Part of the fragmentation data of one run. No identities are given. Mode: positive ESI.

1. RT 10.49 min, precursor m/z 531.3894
m/z (Th) | Abund
---: | ---:
89.059 | 3
109.102 | 3
123.043 | 3
179.067 | 3
197.080 | 4
223.092 | 3
237.115 | 5
255.121 | 4
529.305 | 4
529.364 | 7
531.386 | 100

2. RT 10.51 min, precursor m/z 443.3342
m/z (Th) | Abund
---: | ---:
137.057 | 2
179.067 | 3
211.098 | 2
237.111 | 3
441.207 | 2
441.288 | 2
443.336 | 100

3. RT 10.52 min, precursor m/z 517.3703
m/z (Th) | Abund
---: | ---:
109.099 | 3
123.081 | 4
139.070 | 5
153.051 | 3
179.068 | 4
181.083 | 5
195.102 | 4
515.343 | 6
515.385 | 6
517.372 | 100

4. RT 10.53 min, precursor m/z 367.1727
m/z (Th) | Abund
---: | ---:
123.043 | 17
179.069 | 27
181.083 | 16
324.329 | 100
365.192 | 29

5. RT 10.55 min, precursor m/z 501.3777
m/z (Th) | Abund
---: | ---:
123.042 | 8
195.101 | 4
501.379 | 100

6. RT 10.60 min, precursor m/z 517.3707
m/z (Th) | Abund
---: | ---:
121.064 | 4
183.064 | 6
193.082 | 5
195.096 | 5
197.077 | 5
235.127 | 5
237.114 | 5
295.181 | 4
515.357 | 15
517.373 | 100

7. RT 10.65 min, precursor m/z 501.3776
m/z (Th) | Abund
---: | ---:
151.076 | 5
181.079 | 5
197.082 | 8
235.139 | 7
267.120 | 5
295.149 | 6
499.233 | 5
499.286 | 6
499.369 | 8
501.376 | 100

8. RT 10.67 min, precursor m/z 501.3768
m/z (Th) | Abund
---: | ---:
123.042 | 8
137.059 | 5
181.086 | 6
223.091 | 4
255.123 | 5
499.366 | 6
501.377 | 100

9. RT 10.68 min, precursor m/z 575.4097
m/z (Th) | Abund
---: | ---:
111.080 | 5
123.042 | 8
251.171 | 6
255.124 | 8
572.496 | 7
573.351 | 5
573.403 | 11
573.487 | 6
575.412 | 100

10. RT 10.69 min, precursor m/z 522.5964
m/z (Th) | Abund
---: | ---:
89.059 | 7
95.086 | 4
123.042 | 8
133.086 | 6
179.108 | 4
209.078 | 6
236.132 | 4
249.110 | 7
267.121 | 5
270.317 | 6
335.186 | 6
519.365 | 7
522.596 | 100

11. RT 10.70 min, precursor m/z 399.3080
m/z (Th) | Abund
---: | ---:
89.062 | 3
114.093 | 4
121.066 | 12
137.056 | 3
165.093 | 4
197.076 | 3
209.077 | 5
296.296 | 3
311.295 | 6
338.344 | 3
399.308 | 100

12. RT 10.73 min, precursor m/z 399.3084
m/z (Th) | Abund
---: | ---:
93.070 | 3
121.065 | 10
123.041 | 5
133.089 | 4
147.081 | 4
165.094 | 3
209.080 | 3
223.097 | 3
237.109 | 4
271.156 | 9
296.294 | 3
311.292 | 4
397.304 | 3
399.308 | 100

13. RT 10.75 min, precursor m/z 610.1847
m/z (Th) | Abund
---: | ---:
73.048 | 12
149.043 | 20
167.056 | 25
221.086 | 19
239.096 | 42
267.001 | 12
281.052 | 12
285.010 | 48
299.061 | 48
355.070 | 100
356.071 | 32
357.068 | 17
400.987 | 13
418.996 | 20

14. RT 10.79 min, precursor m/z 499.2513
m/z (Th) | Abund
---: | ---:
89.060 | 37
123.039 | 100
133.091 | 47
165.089 | 36
181.084 | 46
197.114 | 36
209.080 | 46
223.095 | 37
237.113 | 54
255.125 | 35
323.149 | 37
497.264 | 41

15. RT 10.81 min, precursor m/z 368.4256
m/z (Th) | Abund
---: | ---:
123.043 | 5
133.090 | 2
179.102 | 3
193.084 | 2
197.079 | 2
209.077 | 2
255.120 | 2
324.326 | 16
325.328 | 5
368.426 | 100

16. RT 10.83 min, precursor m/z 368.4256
m/z (Th) | Abund
---: | ---:
107.084 | 2
123.041 | 2
137.060 | 2
163.075 | 1
164.110 | 2
179.067 | 2
181.088 | 2
209.077 | 2
223.095 | 2
237.110 | 2
268.266 | 4
324.326 | 12
325.328 | 2
368.425 | 100

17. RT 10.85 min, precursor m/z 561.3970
m/z (Th) | Abund
---: | ---:
177.094 | 4
223.094 | 4
253.109 | 5
559.294 | 4
559.382 | 13
559.421 | 7
561.398 | 100

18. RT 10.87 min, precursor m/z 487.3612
m/z (Th) | Abund
---: | ---:
209.077 | 2
277.220 | 2
431.282 | 2
485.345 | 5
487.361 | 100

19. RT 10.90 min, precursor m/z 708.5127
m/z (Th) | Abund
---: | ---:
439.205 | 18
495.265 | 100
496.271 | 25
551.330 | 100
552.338 | 46
607.391 | 91
608.397 | 49
609.399 | 9
663.456 | 90
664.457 | 40
665.461 | 12
687.479 | 7
705.521 | 9
708.506 | 29

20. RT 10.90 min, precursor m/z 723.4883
m/z (Th) | Abund
---: | ---:
439.203 | 8
495.267 | 44
496.270 | 14
551.329 | 57
552.333 | 19
553.337 | 5
607.392 | 51
608.394 | 23
609.400 | 3
663.454 | 34
664.459 | 19
665.467 | 3
685.437 | 100
686.439 | 32

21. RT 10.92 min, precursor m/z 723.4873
m/z (Th) | Abund
---: | ---:
439.205 | 6
495.266 | 51
496.270 | 14
551.329 | 50
552.332 | 22
553.335 | 4
607.391 | 45
608.394 | 19
609.403 | 6
663.454 | 32
664.460 | 15
665.460 | 6
685.436 | 100
686.442 | 29

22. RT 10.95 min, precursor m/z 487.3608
m/z (Th) | Abund
---: | ---:
123.042 | 5
255.126 | 3
485.246 | 2
485.345 | 3
487.362 | 100

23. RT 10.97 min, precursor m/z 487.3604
m/z (Th) | Abund
---: | ---:
123.041 | 4
139.076 | 2
223.094 | 3
277.219 | 3
283.116 | 2
305.159 | 3
485.390 | 5
487.360 | 100

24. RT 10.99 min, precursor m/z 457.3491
m/z (Th) | Abund
---: | ---:
123.046 | 4
195.097 | 4
197.082 | 9
237.113 | 4
455.336 | 5
457.351 | 100

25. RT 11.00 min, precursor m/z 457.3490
m/z (Th) | Abund
---: | ---:
123.040 | 4
181.082 | 4
209.078 | 6
221.117 | 4
237.106 | 4
255.121 | 5
325.162 | 4
455.339 | 10
457.351 | 100

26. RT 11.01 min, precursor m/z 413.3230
m/z (Th) | Abund
---: | ---:
123.043 | 10
179.066 | 7
209.076 | 5
413.324 | 100

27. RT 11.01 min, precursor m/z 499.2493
m/z (Th) | Abund
---: | ---:
123.041 | 100
137.059 | 38
163.073 | 30
181.087 | 43
209.077 | 50
237.120 | 29
267.120 | 39
295.156 | 41
496.571 | 36
497.274 | 35

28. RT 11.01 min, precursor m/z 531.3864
m/z (Th) | Abund
---: | ---:
123.043 | 4
255.117 | 3
267.123 | 3
441.217 | 4
529.306 | 3
529.369 | 4
529.416 | 5
531.387 | 100

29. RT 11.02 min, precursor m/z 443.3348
m/z (Th) | Abund
---: | ---:
121.068 | 3
123.043 | 4
163.075 | 2
165.091 | 3
197.076 | 3
235.131 | 4
237.114 | 2
251.127 | 3
311.137 | 2
443.333 | 100

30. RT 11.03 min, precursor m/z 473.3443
m/z (Th) | Abund
---: | ---:
137.063 | 3
163.074 | 3
179.070 | 3
197.080 | 4
223.093 | 3
471.335 | 6
471.372 | 6
473.345 | 100

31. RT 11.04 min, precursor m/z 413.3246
m/z (Th) | Abund
---: | ---:
123.040 | 5
181.080 | 6
223.098 | 6
237.110 | 5
413.324 | 100

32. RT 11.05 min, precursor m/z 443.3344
m/z (Th) | Abund
---: | ---:
121.067 | 2
165.091 | 2
181.085 | 3
183.061 | 2
197.083 | 2
206.044 | 2
211.096 | 2
221.118 | 2
223.096 | 2
295.156 | 3
441.318 | 2
443.334 | 100

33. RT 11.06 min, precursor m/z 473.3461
m/z (Th) | Abund
---: | ---:
137.058 | 3
138.063 | 3
197.075 | 3
471.330 | 5
471.359 | 6
473.345 | 100

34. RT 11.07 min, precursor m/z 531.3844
m/z (Th) | Abund
---: | ---:
123.041 | 9
137.058 | 3
139.070 | 3
197.077 | 4
209.080 | 6
237.112 | 4
267.122 | 4
529.397 | 8
531.387 | 100

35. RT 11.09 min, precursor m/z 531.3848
m/z (Th) | Abund
---: | ---:
123.041 | 7
181.082 | 3
197.079 | 4
223.092 | 3
237.110 | 3
529.289 | 3
529.383 | 7
529.472 | 3
531.388 | 100

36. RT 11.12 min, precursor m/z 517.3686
m/z (Th) | Abund
---: | ---:
90.063 | 3
123.044 | 7
197.078 | 5
221.114 | 4
223.089 | 4
251.124 | 5
255.122 | 8
515.276 | 4
515.359 | 16
517.370 | 100

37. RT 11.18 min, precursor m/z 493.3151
m/z (Th) | Abund
---: | ---:
133.086 | 5
171.062 | 5
179.068 | 5
265.142 | 6
281.136 | 5
335.179 | 5
351.174 | 5
490.358 | 8
491.306 | 7
491.335 | 8
493.311 | 100

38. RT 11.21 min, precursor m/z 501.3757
m/z (Th) | Abund
---: | ---:
123.042 | 7
136.051 | 4
181.086 | 4
223.098 | 4
237.106 | 6
255.120 | 6
499.327 | 5
499.358 | 6
501.375 | 100

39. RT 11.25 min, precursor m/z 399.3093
m/z (Th) | Abund
---: | ---:
103.055 | 3
121.063 | 6
133.083 | 3
137.054 | 3
165.090 | 3
181.077 | 3
209.079 | 6
255.125 | 3
311.295 | 6
397.294 | 4
399.310 | 100

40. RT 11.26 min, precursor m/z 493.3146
m/z (Th) | Abund
---: | ---:
123.042 | 9
123.082 | 6
163.072 | 8
251.088 | 7
490.338 | 6
491.258 | 8
491.332 | 11
493.314 | 100

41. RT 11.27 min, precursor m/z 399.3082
m/z (Th) | Abund
---: | ---:
121.063 | 6
123.042 | 6
209.079 | 3
271.155 | 5
296.293 | 4
311.293 | 6
399.309 | 100

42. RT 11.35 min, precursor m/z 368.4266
m/z (Th) | Abund
---: | ---:
123.041 | 3
137.056 | 1
177.089 | 1
181.087 | 1
193.085 | 1
237.114 | 2
324.323 | 10
325.327 | 4
368.426 | 100

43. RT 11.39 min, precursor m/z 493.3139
m/z (Th) | Abund
---: | ---:
123.041 | 8
165.052 | 6
179.070 | 5
181.083 | 11
193.084 | 10
197.079 | 6
263.126 | 6
491.324 | 7
493.314 | 100

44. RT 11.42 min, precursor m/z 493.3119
m/z (Th) | Abund
---: | ---:
197.078 | 6
221.111 | 8
235.132 | 5
237.114 | 7
435.217 | 5
490.391 | 5
491.283 | 6
491.329 | 7
493.315 | 100

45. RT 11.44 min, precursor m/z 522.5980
m/z (Th) | Abund
---: | ---:
123.045 | 5
132.989 | 4
133.085 | 5
223.095 | 4
235.137 | 4
237.116 | 3
263.125 | 4
270.315 | 4
293.170 | 3
309.167 | 4
351.174 | 4
519.375 | 6
522.595 | 100

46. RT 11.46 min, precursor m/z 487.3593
m/z (Th) | Abund
---: | ---:
123.080 | 2
305.156 | 4
485.282 | 3
485.343 | 3
485.378 | 3
487.360 | 100

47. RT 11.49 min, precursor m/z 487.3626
m/z (Th) | Abund
---: | ---:
123.041 | 3
165.053 | 2
193.084 | 3
209.078 | 3
485.282 | 2
485.346 | 4
487.363 | 100

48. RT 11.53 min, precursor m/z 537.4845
m/z (Th) | Abund
---: | ---:
123.040 | 4
237.108 | 5
282.279 | 6
295.155 | 4
306.136 | 4
335.145 | 4
361.238 | 4
391.214 | 5
534.346 | 4
535.362 | 6
537.486 | 100

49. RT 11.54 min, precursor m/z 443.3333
m/z (Th) | Abund
---: | ---:
121.063 | 7
123.041 | 3
193.080 | 3
237.109 | 3
441.320 | 3
443.333 | 100

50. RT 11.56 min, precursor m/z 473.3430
m/z (Th) | Abund
---: | ---:
123.041 | 5
197.078 | 5
305.154 | 3
471.284 | 5
471.328 | 6
473.344 | 100

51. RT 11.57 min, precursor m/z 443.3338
m/z (Th) | Abund
---: | ---:
121.063 | 6
181.080 | 3
197.076 | 6
221.129 | 3
255.124 | 4
261.127 | 2
441.355 | 4
443.332 | 100

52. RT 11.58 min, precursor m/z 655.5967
m/z (Th) | Abund
---: | ---:
123.043 | 5
195.100 | 5
211.094 | 5
237.107 | 5
251.127 | 8
253.136 | 4
295.156 | 6
353.156 | 4
367.168 | 5
653.371 | 6
655.597 | 100

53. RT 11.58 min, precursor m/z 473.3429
m/z (Th) | Abund
---: | ---:
123.038 | 4
181.083 | 6
209.077 | 5
471.340 | 7
473.343 | 100

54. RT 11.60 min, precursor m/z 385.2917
m/z (Th) | Abund
---: | ---:
123.042 | 6
183.065 | 5
255.121 | 5
324.323 | 20
383.202 | 6
383.276 | 6
385.292 | 100

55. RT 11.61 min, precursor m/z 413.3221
m/z (Th) | Abund
---: | ---:
181.086 | 5
197.077 | 5
411.262 | 7
413.324 | 100

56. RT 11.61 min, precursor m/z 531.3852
m/z (Th) | Abund
---: | ---:
115.072 | 2
123.039 | 3
209.080 | 4
251.118 | 3
255.120 | 4
267.117 | 3
529.319 | 3
529.358 | 3
529.406 | 6
529.455 | 4
531.385 | 100

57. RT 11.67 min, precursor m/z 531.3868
m/z (Th) | Abund
---: | ---:
109.101 | 4
137.055 | 4
177.111 | 4
181.082 | 7
197.081 | 7
209.081 | 4
237.113 | 4
251.127 | 4
529.275 | 5
529.357 | 6
529.411 | 10
531.385 | 100

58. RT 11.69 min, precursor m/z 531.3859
m/z (Th) | Abund
---: | ---:
121.064 | 3
123.039 | 6
181.086 | 3
197.076 | 5
223.091 | 3
471.346 | 3
529.332 | 3
529.394 | 6
531.385 | 100

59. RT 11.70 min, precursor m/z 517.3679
m/z (Th) | Abund
---: | ---:
123.041 | 10
195.101 | 5
515.383 | 17
515.440 | 6
517.371 | 100

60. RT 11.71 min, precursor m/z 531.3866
m/z (Th) | Abund
---: | ---:
123.041 | 5
197.086 | 4
209.081 | 5
255.120 | 3
303.154 | 3
529.272 | 3
529.316 | 3
529.385 | 10
531.385 | 100

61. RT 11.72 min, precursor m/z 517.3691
m/z (Th) | Abund
---: | ---:
123.042 | 6
137.057 | 5
209.078 | 5
211.095 | 4
515.364 | 13
517.370 | 100

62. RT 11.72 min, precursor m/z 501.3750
m/z (Th) | Abund
---: | ---:
123.041 | 5
137.054 | 7
179.068 | 6
181.084 | 9
183.063 | 5
193.079 | 4
195.097 | 7
255.119 | 4
499.288 | 6
499.364 | 6
501.376 | 100

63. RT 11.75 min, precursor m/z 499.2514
m/z (Th) | Abund
---: | ---:
123.040 | 56
137.060 | 60
181.083 | 72
193.078 | 41
197.081 | 66
221.116 | 61
237.109 | 100
311.128 | 43
353.195 | 45
497.241 | 64

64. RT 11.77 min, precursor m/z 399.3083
m/z (Th) | Abund
---: | ---:
121.061 | 5
165.091 | 6
183.064 | 6
209.080 | 7
237.111 | 4
365.170 | 4
397.177 | 5
399.310 | 100

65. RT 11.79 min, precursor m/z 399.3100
m/z (Th) | Abund
---: | ---:
121.066 | 3
122.067 | 3
147.082 | 3
165.092 | 4
197.077 | 4
251.128 | 3
271.154 | 5
296.306 | 3
399.310 | 100

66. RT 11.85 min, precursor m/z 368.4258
m/z (Th) | Abund
---: | ---:
123.040 | 2
133.091 | 2
163.070 | 2
165.091 | 2
179.067 | 2
181.086 | 3
209.080 | 3
223.095 | 2
237.110 | 2
309.159 | 2
324.330 | 14
325.331 | 3
368.427 | 100

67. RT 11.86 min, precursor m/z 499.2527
m/z (Th) | Abund
---: | ---:
123.042 | 100
137.057 | 41
138.063 | 39
163.077 | 35
177.088 | 52
179.065 | 38
181.086 | 47
197.079 | 38
237.111 | 58
239.089 | 35
313.174 | 43
496.283 | 45
497.226 | 51

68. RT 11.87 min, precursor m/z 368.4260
m/z (Th) | Abund
---: | ---:
165.086 | 2
181.086 | 2
237.112 | 3
255.120 | 2
324.329 | 9
325.329 | 2
368.426 | 100

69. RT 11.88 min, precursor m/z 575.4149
m/z (Th) | Abund
---: | ---:
181.083 | 4
195.101 | 7
197.076 | 4
253.110 | 3
573.296 | 4
573.368 | 5
573.415 | 10
573.484 | 6
575.414 | 100

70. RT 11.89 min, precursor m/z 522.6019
m/z (Th) | Abund
---: | ---:
221.115 | 4
235.128 | 3
251.127 | 4
267.124 | 3
520.487 | 3
522.600 | 100

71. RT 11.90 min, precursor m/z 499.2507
m/z (Th) | Abund
---: | ---:
123.045 | 100
137.059 | 59
193.082 | 70
237.110 | 83
238.114 | 48
253.108 | 72
295.151 | 69
497.239 | 85

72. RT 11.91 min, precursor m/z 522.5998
m/z (Th) | Abund
---: | ---:
123.041 | 4
179.105 | 3
181.083 | 3
193.088 | 2
205.086 | 3
207.098 | 3
279.153 | 3
295.151 | 3
335.157 | 2
385.188 | 3
522.597 | 100

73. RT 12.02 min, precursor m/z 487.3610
m/z (Th) | Abund
---: | ---:
123.043 | 3
165.056 | 3
181.086 | 3
197.081 | 2
487.361 | 100

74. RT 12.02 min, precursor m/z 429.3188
m/z (Th) | Abund
---: | ---:
123.042 | 7
197.075 | 5
211.093 | 6
223.090 | 4
237.111 | 4
427.256 | 6
427.305 | 11
429.320 | 100

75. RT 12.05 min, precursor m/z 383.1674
m/z (Th) | Abund
---: | ---:
123.043 | 56
137.059 | 22
179.104 | 19
181.081 | 38
193.082 | 19
223.093 | 22
237.113 | 25
255.121 | 26
309.132 | 29
324.326 | 100
381.189 | 38

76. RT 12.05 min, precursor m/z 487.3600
m/z (Th) | Abund
---: | ---:
165.052 | 3
223.098 | 4
237.112 | 5
251.126 | 3
321.170 | 3
485.238 | 3
485.298 | 3
485.375 | 3
485.405 | 3
487.360 | 100

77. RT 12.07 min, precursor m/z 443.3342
m/z (Th) | Abund
---: | ---:
123.041 | 10
137.055 | 4
179.066 | 5
181.083 | 3
183.063 | 3
195.106 | 4
197.075 | 4
209.080 | 3
295.156 | 6
311.152 | 3
385.180 | 3
441.246 | 4
441.296 | 3
443.334 | 100

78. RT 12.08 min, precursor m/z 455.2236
m/z (Th) | Abund
---: | ---:
123.043 | 88
163.072 | 31
179.066 | 52
181.086 | 41
193.082 | 38
209.081 | 100
223.097 | 31
235.137 | 35
251.126 | 32
265.101 | 37
267.124 | 37
365.195 | 43
453.218 | 45
455.227 | 54

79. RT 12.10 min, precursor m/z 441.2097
m/z (Th) | Abund
---: | ---:
123.042 | 100
181.084 | 56
184.893 | 40
195.098 | 52
237.110 | 60
295.150 | 41
438.238 | 42
439.226 | 58

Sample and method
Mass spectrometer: maXis
This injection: run type: blank
Title: Urine Storage Study 5.16.22
Tags: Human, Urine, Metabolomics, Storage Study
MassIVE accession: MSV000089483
